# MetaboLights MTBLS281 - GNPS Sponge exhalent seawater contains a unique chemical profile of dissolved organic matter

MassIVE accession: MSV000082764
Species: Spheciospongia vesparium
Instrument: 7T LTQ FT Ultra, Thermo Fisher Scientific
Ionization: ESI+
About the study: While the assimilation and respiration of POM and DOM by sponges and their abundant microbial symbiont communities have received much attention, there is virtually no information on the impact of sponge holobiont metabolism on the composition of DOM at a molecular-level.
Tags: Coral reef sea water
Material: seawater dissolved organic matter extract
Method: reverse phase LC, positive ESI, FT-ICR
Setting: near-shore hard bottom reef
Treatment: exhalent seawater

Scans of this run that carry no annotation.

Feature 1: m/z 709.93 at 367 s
544.525|0.096
647.238|0.096
651.156|0.114
655.204|0.086
665.245|0.358
673.020|0.080
690.948|0.356
691.489|0.152
692.264|1.000
700.609|0.085

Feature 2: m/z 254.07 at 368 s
101.967|0.562
179.954|0.334
193.987|0.111
208.120|0.219
209.055|0.176
210.064|0.116
218.940|0.105
235.078|0.256
236.100|1.000
237.013|0.218

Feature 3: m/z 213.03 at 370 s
100.011|0.881
149.149|0.245
150.024|0.883
152.165|0.218
167.137|0.150
169.065|0.139
190.962|0.490
194.059|0.797
195.029|1.000
195.924|0.172

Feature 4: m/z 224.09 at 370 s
87.920|0.487
129.983|0.168
131.999|0.108
148.004|0.951
149.048|0.548
150.000|1.000
164.048|0.108
181.949|0.125
205.018|0.261
205.972|0.644

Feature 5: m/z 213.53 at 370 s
99.992|0.321
150.085|0.632
168.040|0.648
171.123|0.134
176.987|0.179
185.861|0.194
189.883|0.400
191.073|0.625
194.989|1.000
196.022|0.338

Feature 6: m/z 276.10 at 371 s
197.930|0.085
216.174|0.090
230.105|0.336
231.157|0.099
232.169|0.165
240.089|0.079
244.019|0.069
248.138|0.135
258.165|1.000
259.010|0.200

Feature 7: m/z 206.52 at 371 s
85.966|0.244
143.142|0.141
146.002|0.165
160.019|0.095
163.097|0.083
164.065|0.103
178.192|0.101
184.034|0.156
188.061|1.000
189.068|0.342

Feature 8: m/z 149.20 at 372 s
70.043|0.071
73.001|0.095
87.984|0.138
89.036|0.355
105.109|0.121
107.037|0.109
107.867|0.080
115.900|0.085
120.959|0.452
130.959|1.000

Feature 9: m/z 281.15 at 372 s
147.005|0.622
165.108|0.126
199.991|0.074
235.089|0.115
237.056|0.087
245.018|0.064
249.243|0.066
262.086|0.136
263.048|1.000
264.028|0.270

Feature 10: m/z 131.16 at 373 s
73.942|1.000
74.910|0.906
86.969|0.045
89.897|0.223
112.996|0.177

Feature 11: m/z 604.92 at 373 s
543.310|0.095
560.216|0.217
561.210|0.154
568.210|0.161
569.172|0.170
572.239|0.086
586.150|0.716
587.128|1.000
588.079|0.129
595.707|0.098

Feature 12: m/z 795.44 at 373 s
367.122|0.131
733.187|0.130
741.250|0.136
749.240|0.255
759.003|0.281
759.885|0.224
771.396|0.120
777.246|1.000
778.096|0.125
780.143|0.437

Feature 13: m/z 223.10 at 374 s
87.929|0.329
129.942|0.159
147.973|1.000
149.015|0.207
161.988|0.043
179.924|0.068
204.048|0.286
205.069|0.114
223.103|0.064

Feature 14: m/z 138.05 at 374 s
69.025|0.171
72.040|0.140
82.058|0.170
95.941|0.822
97.014|0.441
98.052|0.146
109.961|1.000
111.081|0.480
119.906|0.748
120.919|0.617

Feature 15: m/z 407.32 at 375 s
336.052|0.067
346.116|0.087
361.305|0.082
362.198|0.070
363.105|0.190
371.033|0.125
372.122|0.092
389.029|1.000
390.118|0.510
397.865|0.091

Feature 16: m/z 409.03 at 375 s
348.143|0.080
349.035|0.102
363.209|0.202
364.180|0.109
365.128|0.099
372.108|0.136
372.952|0.158
390.149|0.670
391.095|1.000
392.266|0.142

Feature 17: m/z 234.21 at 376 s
156.013|0.079
174.094|1.000
188.170|0.042
192.069|0.046
216.035|0.251
217.112|0.058

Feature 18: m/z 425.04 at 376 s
227.031|0.088
364.263|0.063
379.038|0.155
380.312|0.097
381.128|0.129
389.179|0.158
406.287|0.484
407.106|1.000
408.098|0.221
415.857|0.109

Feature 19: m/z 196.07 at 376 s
109.992|0.206
137.974|0.093
150.052|0.166
151.033|0.101
153.909|0.119
161.120|0.100
167.095|0.123
168.102|0.108
177.995|1.000
179.153|0.157

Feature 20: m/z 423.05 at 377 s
224.973|0.139
227.028|0.159
361.142|0.103
377.011|0.128
378.119|0.119
379.141|0.172
387.066|0.110
404.085|0.542
405.156|1.000
406.136|0.143

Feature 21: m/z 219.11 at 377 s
130.094|0.114
132.055|0.279
174.113|0.040
175.110|0.042
177.014|0.108
188.003|1.000
200.133|0.046
200.972|0.406
202.013|0.075
209.927|0.060

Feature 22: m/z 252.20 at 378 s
178.097|0.691
192.061|0.094
206.096|0.134
207.157|0.063
208.082|0.087
210.113|0.071
220.034|0.070
224.157|0.079
234.064|1.000
235.077|0.193

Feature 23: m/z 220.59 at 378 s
173.998|0.209
175.080|0.200
176.025|0.161
176.997|0.139
188.147|0.140
189.029|0.228
192.086|0.209
202.005|1.000
203.045|0.876
204.133|0.141

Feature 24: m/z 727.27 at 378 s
526.359|0.129
593.386|0.104
630.710|0.099
683.154|0.228
691.095|0.261
692.234|0.160
708.024|0.101
709.010|1.000
709.732|0.141
710.310|0.202

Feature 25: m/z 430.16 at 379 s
315.101|0.137
367.154|0.053
384.066|0.059
385.088|0.666
386.141|0.051
394.105|0.053
394.936|0.076
412.092|1.000
413.081|0.276

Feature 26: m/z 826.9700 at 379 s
512.623|0.276
621.806|0.207
695.240|0.372
703.285|0.176
767.519|0.191
782.481|0.315
790.180|0.186
791.798|0.189
808.099|0.532
808.942|1.000

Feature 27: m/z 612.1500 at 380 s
550.121|0.126
566.272|0.103
568.184|0.154
576.263|0.138
577.070|0.150
593.173|0.411
594.115|1.000
594.812|0.171
595.375|0.263
603.019|0.190

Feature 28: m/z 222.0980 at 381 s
87.936|0.299
129.981|0.141
146.906|0.044
148.014|1.000
161.952|0.042
179.922|0.076
203.986|0.329

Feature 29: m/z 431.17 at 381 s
315.263|0.101
316.113|0.087
385.057|0.417
386.121|0.542
394.962|0.075
396.116|0.058
412.112|0.625
413.136|1.000
414.018|0.244

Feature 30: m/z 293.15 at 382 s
231.196|0.083
234.240|0.063
247.065|0.122
248.076|0.073
249.185|0.164
257.212|0.066
274.057|0.116
275.134|1.000
276.214|0.186
283.851|0.113
